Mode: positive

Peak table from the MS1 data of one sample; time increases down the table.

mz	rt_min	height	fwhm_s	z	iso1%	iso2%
778.222	6.41	8.3e1	4	1	66	-
806.684	6.41	5.1e1	3	2	108	-
177.053	6.41	4.7e1	5	-	-	-
833.151	6.41	3.7e1	3	-	-	-
141.960	6.41	3.7e1	19	-	-	-
1383.516	6.41	3.6e1	3	-	-	-
760.213	6.41	3.2e1	4	-	-	-
299.234	6.41	3.1e1	4	-	-	-
281.225	6.42	8.7e1	4	-	-	-
605.287	6.42	6.8e1	4	1	37	-
555.146	6.42	2.2e1	5	-	-	-
112.015	6.43	2.2e1	53	-	-	-
195.137	6.44	4.2e1	3	-	-	-
177.129	6.44	2.5e1	5	-	-	-
729.197	6.48	9.3e1	3	-	-	-
269.137	6.48	5.3e1	5	-	-	-
405.114	6.49	3.8e1	4	-	-	-
893.805	6.50	3.4e1	4	3	82	-
761.232	6.51	2.7e1	3	-	-	-
870.118	6.51	2.4e1	3	3	79	-
846.449	6.52	2.9e1	2	3	83	-
769.360	6.61	7.3e1	4	1	52	-
535.280	6.61	4.1e1	3	-	-	-
186.959	6.61	4.1e1	6	-	-	-
100.506	6.61	2.2e1	4	-	-	-
567.316	6.62	6.6e1	3	-	-	-
800.284	6.62	6.3e1	4	-	-	-
513.296	6.62	6.1e1	3	-	-	-
729.359	6.62	4.8e1	4	-	-	-
711.351	6.62	2.5e1	3	-	-	-
271.208	6.63	5.9e1	2	-	-	-
764.402	6.63	4.6e1	4	-	-	-
531.295	6.64	3.1e1	4	-	-	-
803.225	6.74	3.0e1	3	-	-	-
130.967	6.76	6.3e1	53	-	-	-
128.952	6.76	5.4e1	76	-	-	-
558.163	6.76	2.3e1	2	-	-	-
141.957	6.79	4.0e1	24	-	-	-
1461.621	6.79	3.0e1	4	-	-	-
759.388	6.79	2.8e1	2	-	-	-
